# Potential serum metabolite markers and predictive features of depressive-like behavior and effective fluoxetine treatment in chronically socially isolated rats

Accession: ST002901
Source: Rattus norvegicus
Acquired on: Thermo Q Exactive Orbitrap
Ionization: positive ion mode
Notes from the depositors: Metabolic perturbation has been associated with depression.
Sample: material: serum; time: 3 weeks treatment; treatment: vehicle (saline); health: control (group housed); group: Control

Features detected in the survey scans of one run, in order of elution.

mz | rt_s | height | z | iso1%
304.1566 | 164 | 3.9e4 | - | -
200.0914 | 164 | 2.9e4 | - | -
251.0841 | 168 | 1.5e6 | 1 | 11
163.0498 | 168 | 1.3e6 | - | -
240.0782 | 168 | 1.1e6 | - | -
245.0945 | 168 | 3.5e5 | - | -
255.1330 | 168 | 3.5e5 | - | -
144.0652 | 168 | 3.3e5 | - | -
242.0749 | 168 | 3.2e5 | - | -
147.0549 | 168 | 1.9e5 | - | -
181.0967 | 168 | 1.8e5 | - | -
228.1952 | 168 | 1.3e5 | - | -
173.0846 | 168 | 1.2e5 | - | -
83.0688 | 168 | 1.2e5 | - | -
154.0495 | 168 | 1.2e5 | - | -
87.0550 | 168 | 1.1e5 | - | -
229.1176 | 168 | 1.0e5 | - | -
176.0914 | 168 | 9.9e4 | - | -
301.1748 | 168 | 9.3e4 | - | -
209.1280 | 168 | 8.4e4 | - | -
596.4144 | 168 | 7.1e4 | - | -
152.0702 | 168 | 6.9e4 | - | -
195.0567 | 168 | 6.7e4 | - | -
180.1015 | 168 | 6.4e4 | - | -
338.3406 | 168 | 5.5e4 | - | -
188.0913 | 168 | 5.4e4 | - | -
299.1589 | 168 | 5.1e4 | - | -
264.0779 | 168 | 4.9e4 | - | -
216.1225 | 168 | 4.9e4 | - | -
186.0757 | 168 | 4.6e4 | - | -
267.1709 | 168 | 4.6e4 | - | -
227.1018 | 168 | 4.4e4 | - | -
382.1039 | 168 | 4.3e4 | - | -
384.3457 | 168 | 4.2e4 | - | -
280.0904 | 168 | 3.2e4 | - | -
369.3513 | 168 | 2.5e4 | - | -
61.0398 | 171 | 1.3e6 | - | -
144.9818 | 171 | 1.2e6 | - | -
414.1300 | 171 | 8.6e5 | 1 | 18
132.1016 | 171 | 7.8e5 | - | -
219.0944 | 171 | 4.8e5 | - | -
208.0964 | 171 | 4.6e5 | 1 | 13
84.0806 | 171 | 2.3e5 | - | -
168.0650 | 171 | 1.9e5 | - | -
264.1433 | 171 | 1.7e5 | - | -
570.3984 | 171 | 1.6e5 | - | -
204.0862 | 171 | 1.3e5 | - | -
513.2980 | 171 | 1.1e5 | - | -
174.0757 | 171 | 9.3e4 | - | -
140.0703 | 171 | 9.2e4 | - | -
150.0540 | 171 | 8.8e4 | - | -
124.0754 | 171 | 8.5e4 | - | -
250.1277 | 171 | 8.4e4 | - | -
278.0934 | 171 | 8.4e4 | - | -
308.2210 | 171 | 7.2e4 | - | -
220.1176 | 171 | 6.5e4 | - | -
188.0700 | 171 | 6.2e4 | - | -
368.4239 | 171 | 5.8e4 | - | -
246.1328 | 171 | 5.5e4 | - | -
243.1331 | 171 | 4.9e4 | - | -
83.0701 | 171 | 4.0e4 | - | -
234.0790 | 171 | 3.8e4 | - | -
107.0602 | 171 | 3.4e4 | - | -
83.0475 | 171 | 3.0e4 | - | -
166.0492 | 174 | 1.6e6 | - | -
213.1229 | 174 | 1.0e6 | - | -
466.3148 | 174 | 7.6e5 | - | -
146.9800 | 174 | 6.2e5 | - | -
146.0597 | 174 | 5.5e5 | - | -
148.0389 | 174 | 4.7e5 | - | -
483.3415 | 174 | 4.5e5 | - | -
175.1073 | 174 | 3.6e5 | - | -
148.0753 | 174 | 2.9e5 | - | -
207.0752 | 174 | 2.6e5 | - | -
199.1073 | 174 | 2.4e5 | - | -
154.0858 | 174 | 2.3e5 | - | -
110.0598 | 174 | 1.3e5 | - | -
652.4096 | 174 | 9.3e4 | - | -
157.0968 | 174 | 7.3e4 | - | -
120.0653 | 177 | 1.0e6 | - | -
171.0760 | 177 | 4.0e5 | - | -
145.0315 | 177 | 3.3e5 | - | -
283.1102 | 177 | 2.8e5 | - | -
440.1930 | 177 | 2.7e5 | - | -
72.0807 | 177 | 2.0e5 | - | -
99.0261 | 177 | 1.8e5 | - | -
558.3111 | 177 | 1.4e5 | - | -
454.2089 | 181 | 1.3e6 | - | -
116.0526 | 181 | 6.2e5 | - | -
237.1052 | 181 | 5.3e5 | - | -
83.0565 | 181 | 3.2e5 | - | -
203.1025 | 181 | 2.7e5 | - | -
357.1563 | 184 | 5.7e5 | - | -
238.1542 | 184 | 2.6e5 | - | -
238.0756 | 187 | 1.3e6 | - | -
238.0005 | 187 | 6.4e5 | - | -
416.1093 | 187 | 5.2e5 | - | -
64.0158 | 187 | 4.8e5 | - | -
238.1366 | 187 | 4.5e5 | - | -
144.0565 | 187 | 4.0e5 | - | -
238.0474 | 187 | 3.6e5 | - | -
240.0558 | 187 | 3.6e5 | - | -
67.0417 | 187 | 2.9e5 | - | -
127.0533 | 187 | 2.6e5 | - | -
495.6521 | 187 | 1.8e5 | - | -
67.0535 | 187 | 1.5e5 | - | -
77.0375 | 187 | 1.2e5 | - | -
238.1186 | 190 | 1.5e6 | - | -
129.0695 | 190 | 1.5e6 | 1 | 15
239.0893 | 190 | 1.4e6 | - | -
115.0531 | 190 | 1.4e6 | 1 | 13
115.0539 | 190 | 1.3e6 | 1 | 14
251.1210 | 190 | 1.2e6 | - | -
140.0258 | 190 | 1.2e6 | - | -
141.0098 | 190 | 1.1e6 | - | -
168.0805 | 190 | 8.6e5 | - | -
84.0572 | 190 | 6.8e5 | - | -
144.0929 | 190 | 4.9e5 | - | -
118.0649 | 190 | 4.7e5 | - | -
114.0102 | 190 | 4.6e5 | - | -
101.0373 | 190 | 4.4e5 | - | -
143.0069 | 190 | 3.5e5 | - | -
182.0364 | 190 | 3.0e5 | - | -
192.0569 | 190 | 2.9e5 | - | -
167.0389 | 190 | 2.4e5 | - | -
60.2738 | 190 | 1.9e5 | - | -
138.0092 | 190 | 1.9e5 | - | -
418.1062 | 190 | 1.7e5 | - | -
179.0431 | 190 | 1.6e5 | - | -
112.0504 | 190 | 1.3e5 | - | -
102.0451 | 190 | 1.2e5 | - | -
74.0599 | 190 | 1.2e5 | - | -
60.0230 | 194 | 1.4e6 | - | -
721.2092 | 194 | 1.3e6 | 1 | 37
153.0695 | 194 | 1.2e6 | - | -
116.0611 | 194 | 8.8e5 | - | -
154.0773 | 194 | 8.1e5 | - | -
138.9943 | 194 | 6.3e5 | - | -
83.0627 | 194 | 6.2e5 | - | -
143.0853 | 194 | 5.8e5 | - | -
177.0461 | 194 | 5.7e5 | - | -
130.0775 | 194 | 5.4e5 | - | -
172.0878 | 194 | 3.8e5 | - | -
137.0140 | 194 | 3.7e5 | - | -
152.0616 | 194 | 3.4e5 | - | -
142.0774 | 194 | 3.4e5 | - | -
149.0145 | 194 | 3.2e5 | - | -
142.0229 | 194 | 2.6e5 | - | -
91.9500 | 194 | 2.3e5 | - | -
141.0694 | 194 | 2.3e5 | - | -
140.9912 | 194 | 2.2e5 | - | -
185.1197 | 194 | 2.1e5 | - | -
181.0542 | 194 | 1.8e5 | - | -
89.0375 | 194 | 1.6e5 | - | -
103.0530 | 194 | 1.4e5 | - | -
587.1726 | 197 | 1.1e6 | - | -
475.1903 | 197 | 9.9e5 | 1 | 23
589.1698 | 197 | 8.7e5 | - | -
237.0911 | 197 | 5.0e5 | - | -
156.0804 | 197 | 1.7e5 | - | -
60.0445 | 200 | 5.9e5 | - | -
137.0455 | 200 | 5.7e5 | - | -
83.0635 | 200 | 4.4e5 | - | -
130.1587 | 203 | 2.8e5 | - | -
640.4401 | 206 | 1.1e6 | 1 | 46
170.1171 | 206 | 3.7e5 | - | -
184.0601 | 206 | 3.7e5 | - | -
227.1020 | 206 | 3.7e5 | - | -
152.0702 | 206 | 2.1e5 | - | -
414.1298 | 206 | 1.8e5 | - | -
342.3356 | 210 | 5.7e5 | - | -
283.1103 | 210 | 4.9e5 | - | -
363.0666 | 210 | 4.4e5 | - | -
267.1333 | 210 | 3.4e5 | - | -
370.3663 | 210 | 2.4e5 | - | -
846.4866 | 210 | 1.9e5 | - | -
389.2242 | 210 | 1.4e5 | - | -
429.3714 | 210 | 1.3e5 | - | -
79.0501 | 210 | 1.2e5 | - | -
61.0425 | 213 | 1.8e6 | - | -
103.0630 | 213 | 1.3e6 | - | -
61.0433 | 213 | 9.0e5 | - | -
61.0453 | 213 | 8.4e5 | - | -
61.0273 | 213 | 7.6e5 | - | -
102.0625 | 213 | 7.3e5 | - | -
219.1737 | 213 | 4.5e5 | - | -
102.0618 | 213 | 4.4e5 | - | -
253.0479 | 213 | 3.6e5 | - | -
102.0778 | 213 | 1.2e5 | - | -
102.0549 | 213 | 9.3e4 | - | -
128.0703 | 213 | 8.7e4 | - | -
665.1463 | 216 | 1.6e6 | - | -
225.0806 | 216 | 1.6e6 | - | -
151.0305 | 216 | 1.5e6 | - | -
191.0432 | 216 | 1.1e6 | - | -
153.0695 | 216 | 1.1e6 | - | -
138.9942 | 216 | 1.0e6 | - | -
129.0696 | 216 | 1.0e6 | - | -
115.0538 | 216 | 1.0e6 | - | -
141.0098 | 216 | 9.7e5 | - | -
248.0827 | 216 | 9.1e5 | - | -
226.0685 | 216 | 8.6e5 | - | -
140.0258 | 216 | 8.0e5 | - | -
154.0773 | 216 | 7.1e5 | - | -
363.2088 | 216 | 6.6e5 | - | -
177.0461 | 216 | 5.1e5 | - | -
172.0878 | 216 | 4.4e5 | - | -
143.0852 | 216 | 4.2e5 | - | -
402.1296 | 216 | 3.9e5 | - | -
144.0930 | 216 | 3.6e5 | - | -
178.0415 | 216 | 3.0e5 | - | -
366.3351 | 216 | 2.6e5 | - | -
130.0774 | 216 | 2.4e5 | - | -
140.9912 | 216 | 2.1e5 | - | -
208.0965 | 216 | 1.5e5 | - | -
429.2556 | 216 | 9.6e4 | - | -
66.0338 | 216 | 8.3e4 | - | -
242.2833 | 219 | 1.2e6 | - | -
139.0499 | 219 | 7.1e5 | - | -
151.0610 | 219 | 4.8e5 | - | -
121.0281 | 219 | 4.2e5 | - | -
244.0269 | 219 | 3.2e5 | - | -
294.0629 | 219 | 1.7e5 | - | -
612.4087 | 219 | 8.5e4 | - | -
144.0653 | 222 | 4.4e5 | - | -
299.1592 | 222 | 4.1e5 | - | -
281.1484 | 222 | 3.7e5 | - | -
235.0891 | 222 | 9.8e4 | - | -
150.0547 | 226 | 2.6e5 | - | -
478.3815 | 229 | 1.5e6 | - | -
221.0894 | 232 | 1.6e6 | - | -
228.2683 | 232 | 1.1e6 | - | -
256.0905 | 232 | 9.9e5 | - | -
221.0737 | 232 | 9.0e5 | - | -
221.0863 | 232 | 8.2e5 | - | -
77.0376 | 232 | 8.1e5 | - | -
71.9895 | 232 | 7.3e5 | - | -
224.1032 | 232 | 6.6e5 | - | -
103.0531 | 232 | 5.1e5 | - | -
120.0805 | 232 | 5.1e5 | - | -
191.0629 | 232 | 3.7e5 | - | -
220.1024 | 232 | 3.2e5 | - | -
149.0707 | 232 | 3.2e5 | - | -
131.0158 | 232 | 2.2e5 | - | -
130.0648 | 232 | 2.1e5 | - | -
126.0547 | 232 | 1.6e5 | - | -
627.5321 | 232 | 9.4e4 | - | -
154.0454 | 232 | 8.4e4 | - | -
147.0914 | 236 | 1.5e6 | - | -
257.1123 | 236 | 6.7e5 | - | -
105.0690 | 236 | 6.2e5 | - | -
118.0649 | 236 | 4.3e5 | - | -
225.1056 | 236 | 4.0e5 | - | -
79.0533 | 236 | 3.9e5 | - | -
269.0950 | 236 | 3.6e5 | - | -
121.0878 | 236 | 3.1e5 | - | -
91.0531 | 236 | 7.1e4 | - | -
115.0500 | 239 | 1.1e6 | - | -
200.2369 | 239 | 1.1e6 | - | -
90.0548 | 239 | 8.0e5 | - | -
83.0580 | 239 | 5.8e5 | - | -
112.0503 | 239 | 5.5e5 | - | -
154.0608 | 239 | 5.3e5 | - | -
122.0962 | 239 | 2.9e5 | - | -
153.0694 | 242 | 4.6e5 | - | -
238.1221 | 242 | 4.1e5 | - | -
181.0526 | 242 | 2.4e5 | - | -
83.0513 | 242 | 9.3e4 | - | -
189.0462 | 245 | 1.8e6 | 1 | 19
240.0858 | 245 | 1.5e6 | - | -
241.0934 | 245 | 1.4e6 | - | -
237.1052 | 245 | 1.4e6 | - | -
165.0462 | 245 | 1.3e6 | - | -
240.0831 | 245 | 1.2e6 | - | -
128.0618 | 245 | 1.2e6 | 1 | 13
151.0305 | 245 | 8.9e5 | - | -
356.3512 | 245 | 8.5e5 | - | -
60.0230 | 245 | 7.4e5 | - | -
129.0696 | 245 | 6.5e5 | - | -
115.0532 | 245 | 5.6e5 | - | -
140.0259 | 245 | 4.8e5 | - | -
167.0070 | 245 | 4.6e5 | - | -
168.0806 | 245 | 4.4e5 | - | -
141.0099 | 245 | 4.1e5 | - | -
116.0611 | 245 | 3.7e5 | - | -
154.0774 | 245 | 3.6e5 | - | -
143.0853 | 245 | 2.4e5 | - | -
172.0878 | 245 | 2.2e5 | - | -
144.0931 | 245 | 2.2e5 | - | -
248.0832 | 245 | 2.0e5 | - | -
130.0774 | 245 | 1.9e5 | - | -
143.0071 | 245 | 1.8e5 | - | -
167.0388 | 245 | 1.6e5 | - | -
142.0230 | 245 | 1.3e5 | - | -
60.2738 | 245 | 1.1e5 | - | -
182.0364 | 245 | 1.1e5 | - | -
67.0534 | 245 | 5.9e4 | - | -
74.0597 | 249 | 6.1e4 | - | -
418.3879 | 252 | 4.7e5 | - | -
242.1113 | 252 | 2.7e5 | - | -
180.1381 | 252 | 1.1e5 | - | -
267.1154 | 255 | 1.4e6 | 1 | 13
517.3294 | 255 | 1.1e6 | 1 | 29
500.3028 | 255 | 9.1e5 | 1 | 36
464.2817 | 255 | 6.1e5 | - | -
60.0445 | 255 | 6.0e5 | - | -
132.1017 | 255 | 5.8e5 | - | -
402.1304 | 255 | 4.4e5 | - | -
449.2458 | 255 | 3.3e5 | - | -
402.3566 | 255 | 3.3e5 | - | -
482.2920 | 255 | 2.7e5 | - | -
522.2846 | 255 | 1.9e5 | 1 | 31
404.1270 | 255 | 1.6e5 | - | -
222.1846 | 255 | 1.0e5 | - | -
174.0758 | 255 | 8.6e4 | - | -
184.0600 | 255 | 7.1e4 | - | -
628.4038 | 255 | 5.1e4 | - | -
137.0706 | 255 | 3.5e4 | - | -
63.0440 | 255 | 2.9e4 | - | -
150.0578 | 255 | 2.9e4 | - | -
390.3566 | 258 | 1.8e6 | 1 | 23
382.1670 | 258 | 4.8e5 | - | -
230.1747 | 258 | 1.1e5 | - | -
83.0519 | 258 | 7.0e4 | - | -
83.0674 | 258 | 6.9e4 | - | -
175.1309 | 258 | 2.8e4 | - | -
205.1332 | 262 | 8.5e5 | 1 | 13
505.1924 | 262 | 5.1e5 | - | -
191.0634 | 262 | 3.9e5 | - | -
253.0862 | 262 | 3.2e5 | - | -
235.0893 | 262 | 2.7e5 | 1 | 17
253.1109 | 262 | 2.2e5 | - | -
120.0806 | 262 | 2.1e5 | - | -
531.3089 | 262 | 1.9e5 | 1 | 35
253.1178 | 262 | 1.6e5 | - | -
197.0739 | 262 | 1.1e5 | - | -
490.1911 | 262 | 1.0e5 | - | -
242.0113 | 262 | 7.3e4 | - | -
233.1125 | 262 | 5.2e4 | - | -
293.1309 | 262 | 4.5e4 | - | -
236.2005 | 262 | 4.0e4 | - | -
455.2687 | 262 | 2.8e4 | - | -
144.0805 | 262 | 2.5e4 | - | -
400.1146 | 265 | 8.0e5 | 1 | 19
83.0628 | 265 | 6.5e5 | - | -
116.0704 | 265 | 6.4e5 | - | -
256.2626 | 265 | 3.6e5 | - | -
288.2886 | 265 | 1.9e5 | - | -
79.5736 | 265 | 1.9e5 | - | -
132.0806 | 265 | 1.8e5 | - | -
137.0456 | 265 | 1.8e5 | - | -
63.2740 | 265 | 1.6e5 | - | -
251.0767 | 265 | 1.4e5 | - | -
180.0474 | 265 | 1.1e5 | - | -
146.0598 | 265 | 1.0e5 | - | -
236.0216 | 265 | 8.6e4 | - | -
293.1404 | 265 | 8.1e4 | - | -
265.1286 | 265 | 6.5e4 | - | -
117.0571 | 265 | 4.8e4 | - | -
305.0861 | 265 | 4.3e4 | - | -
162.0369 | 265 | 4.1e4 | - | -
171.0913 | 265 | 3.3e4 | - | -
136.1118 | 265 | 3.2e4 | - | -
133.0626 | 265 | 3.0e4 | - | -
164.0390 | 265 | 2.9e4 | - | -
136.0214 | 265 | 2.7e4 | - | -
92.0367 | 265 | 2.2e4 | - | -
68.5672 | 268 | 2.9e5 | - | -
132.0442 | 268 | 2.7e5 | - | -
74.0593 | 268 | 1.2e5 | - | -
139.1227 | 268 | 7.8e4 | - | -
141.1020 | 268 | 6.7e4 | - | -
247.0381 | 268 | 6.7e4 | - | -
187.1226 | 268 | 5.4e4 | - | -
423.2297 | 268 | 5.2e4 | - | -
103.0631 | 268 | 4.2e4 | - | -
126.0548 | 268 | 3.9e4 | - | -
220.0813 | 268 | 3.8e4 | - | -
229.1182 | 268 | 3.8e4 | - | -
178.1335 | 271 | 1.0e5 | - | -
272.2584 | 271 | 4.5e4 | - | -
158.0961 | 271 | 4.3e4 | - | -
161.1069 | 271 | 2.8e4 | - | -
334.2942 | 275 | 1.4e6 | 1 | 20
230.2474 | 275 | 1.2e6 | 1 | 15
449.2456 | 275 | 2.4e5 | 1 | 28
260.2578 | 275 | 2.0e5 | - | -
196.1692 | 275 | 1.3e5 | - | -
279.1154 | 275 | 7.7e4 | - | -
336.1097 | 275 | 4.9e4 | - | -
202.1433 | 275 | 2.6e4 | - | -
138.1275 | 278 | 7.6e5 | 1 | 8
239.1206 | 278 | 6.1e5 | - | -
329.1092 | 278 | 2.3e5 | - | -
434.3827 | 278 | 1.9e5 | - | -
134.0544 | 278 | 1.5e5 | - | -
105.0430 | 278 | 1.0e5 | - | -
228.2318 | 278 | 8.7e4 | - | -
157.0757 | 278 | 5.6e4 | - | -
600.3726 | 278 | 5.0e4 | - | -
